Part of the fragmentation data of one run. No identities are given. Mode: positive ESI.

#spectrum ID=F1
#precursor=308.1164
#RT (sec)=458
91.0536=13
119.0445=29
121.0606=36
131.0889=14
147.0096=10
147.0398=100
167.0454=11
169.1096=12
180.0931=11
258.1223=19

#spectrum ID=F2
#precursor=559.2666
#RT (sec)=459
121.0611=35
147.0754=66
218.1476=56
266.1419=57
366.1956=100
367.1992=40
411.2153=86
412.2196=31
414.1965=77
559.2615=49

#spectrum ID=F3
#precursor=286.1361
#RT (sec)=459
115.0510=39
135.0402=35
143.0448=25
151.0936=4
159.0390=9
171.0393=26
173.0542=11
201.0488=100
202.0518=13
286.1351=10

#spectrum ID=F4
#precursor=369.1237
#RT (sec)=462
117.0307=18
137.0565=12
145.0236=77
146.0278=16
149.0552=14
161.0558=22
177.0489=100
178.0533=9
253.0771=16
285.1031=19

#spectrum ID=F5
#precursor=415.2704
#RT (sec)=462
133.0976=18
135.1152=28
147.1144=39
161.1271=27
201.1567=23
215.1717=24
229.1911=19
357.2669=100
358.2735=37
415.2698=72

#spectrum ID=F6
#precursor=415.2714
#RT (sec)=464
135.1149=35
147.1121=35
149.1303=52
161.1271=36
215.1745=23
261.1788=22
263.1949=24
357.2677=100
358.2704=40
415.2693=71

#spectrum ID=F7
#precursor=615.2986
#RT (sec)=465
166.0796=14
202.0780=65
301.1462=88
302.1490=19
313.1437=100
314.1467=32
325.1451=54
326.1428=19
490.2153=26
615.3023=33

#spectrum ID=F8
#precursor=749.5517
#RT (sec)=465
195.1301=8
201.1578=6
229.1918=6
261.1754=6
263.1910=6
321.2419=5
339.2574=11
357.2694=100
358.2705=30
359.2740=6

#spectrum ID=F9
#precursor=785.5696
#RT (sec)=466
135.1123=4
147.1116=3
215.1739=3
321.2483=4
339.2589=16
340.2618=3
357.2698=100
358.2729=29
359.2738=4
375.2793=10

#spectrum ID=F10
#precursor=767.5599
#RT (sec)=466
135.1119=4
175.1434=5
221.1475=4
321.2484=4
339.2588=19
340.2611=6
357.2691=100
358.2731=31
359.2714=5
375.2789=9

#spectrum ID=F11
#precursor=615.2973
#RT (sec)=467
166.0803=13
180.0969=11
202.0780=25
301.1467=100
302.1508=35
303.1570=9
313.1441=46
325.1452=29
490.2122=14
615.2994=12

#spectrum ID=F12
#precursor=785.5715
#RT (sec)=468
135.1132=5
147.1121=4
247.1618=3
261.1779=3
339.2581=19
340.2621=5
357.2693=100
358.2724=28
359.2746=4
375.2783=10

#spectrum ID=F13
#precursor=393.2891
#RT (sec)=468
145.0968=80
147.1125=47
149.1294=43
161.1277=78
201.1597=40
215.1716=89
309.2494=70
327.2545=50
337.2416=39
355.2520=100

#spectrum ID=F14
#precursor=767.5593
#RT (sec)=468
135.1164=6
207.1335=5
247.1585=6
339.2581=17
340.2598=6
343.2549=5
357.2685=100
358.2699=26
359.2782=5
375.2809=14

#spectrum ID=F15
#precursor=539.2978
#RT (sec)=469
121.0616=15
147.0766=23
149.0562=13
216.1326=14
232.1636=64
233.1640=12
380.2114=100
381.2141=28
391.2485=40
539.2968=30

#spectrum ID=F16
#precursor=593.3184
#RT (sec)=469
124.0733=7
180.0963=100
181.1017=10
303.1638=62
304.1652=10
343.1557=28
344.1626=15
468.2331=11
469.2445=5
591.3800=4

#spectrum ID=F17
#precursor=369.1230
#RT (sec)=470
117.0296=15
137.0559=17
145.0237=41
146.0297=12
149.0557=11
161.0540=14
177.0490=100
178.0534=11
253.0795=21
285.1029=12

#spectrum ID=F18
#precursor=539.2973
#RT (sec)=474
121.0631=10
147.0755=22
232.1625=69
233.1666=18
345.2432=15
380.2126=100
381.2138=26
391.2499=34
392.2525=16
539.2938=31

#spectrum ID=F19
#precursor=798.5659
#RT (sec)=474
309.2513=22
355.2545=41
356.2531=16
373.2626=73
374.2638=22
391.2742=100
392.2783=26
409.1637=23
410.1629=13
413.2543=49

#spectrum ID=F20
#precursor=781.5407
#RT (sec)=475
309.2493=51
337.2454=29
355.2550=73
357.2700=24
373.2628=100
374.2654=26
391.1021=50
391.2744=47
413.2562=83
414.2611=28

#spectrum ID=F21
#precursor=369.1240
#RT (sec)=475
117.0308=14
145.0247=67
146.0291=8
149.0558=9
151.0705=6
161.0551=18
177.0500=100
178.0527=9
253.0788=14
285.1039=15

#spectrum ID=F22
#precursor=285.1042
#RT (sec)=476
115.0510=31
135.0393=42
143.0450=26
151.0973=5
159.0391=6
171.0386=30
172.0409=7
173.0520=5
201.0483=100
202.0512=12

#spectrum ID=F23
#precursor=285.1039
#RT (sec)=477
115.0517=39
116.0545=8
135.0402=50
143.0448=40
146.0329=8
159.0352=12
171.0386=26
173.0523=9
201.0480=100
202.0536=14

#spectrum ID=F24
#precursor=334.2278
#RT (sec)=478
112.0687=6
121.0937=3
123.0426=17
124.0453=5
151.0963=3
163.0698=5
209.9063=3
224.1969=5
332.2152=4
334.2278=100

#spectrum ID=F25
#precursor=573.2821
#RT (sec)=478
121.0623=31
147.0749=30
166.0782=22
232.1617=65
266.1448=43
380.2115=100
381.2152=26
414.1939=72
425.2322=53
573.2824=47

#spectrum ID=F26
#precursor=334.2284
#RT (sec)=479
112.0731=11
123.0417=26
127.0957=6
131.0850=6
135.1123=10
180.0972=6
220.0987=6
223.1339=7
255.1516=6
334.2277=100

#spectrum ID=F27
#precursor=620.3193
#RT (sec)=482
103.0350=5
162.1075=100
163.1109=11
180.0935=3
335.2088=3
337.2248=3
417.2088=2
539.9902=3
561.2472=13
562.2458=5

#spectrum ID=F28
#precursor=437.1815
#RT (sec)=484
149.1306=11
159.1108=13
180.0975=9
189.1575=13
227.1707=12
267.0603=10
306.1534=11
327.2566=11
418.1555=9
437.1807=100

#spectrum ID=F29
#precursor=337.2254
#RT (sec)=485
117.0277=39
145.0243=51
147.0403=65
148.0405=25
177.0475=99
178.0547=32
195.0788=32
203.0226=23
223.0707=29
337.2252=100

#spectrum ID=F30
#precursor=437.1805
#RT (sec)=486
107.0448=25
149.1283=28
159.1097=25
166.0819=26
177.1564=36
199.1396=32
201.0518=26
283.2253=24
327.2605=53
437.1766=100

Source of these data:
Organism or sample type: Homo sapiens
Acquired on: maXis
Study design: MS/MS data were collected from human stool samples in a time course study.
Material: stool
Method: maXis instrument, MS/MS
Project: Human Stool Study from Human Stool
Keywords: Human, Time Course, Stool
Accession: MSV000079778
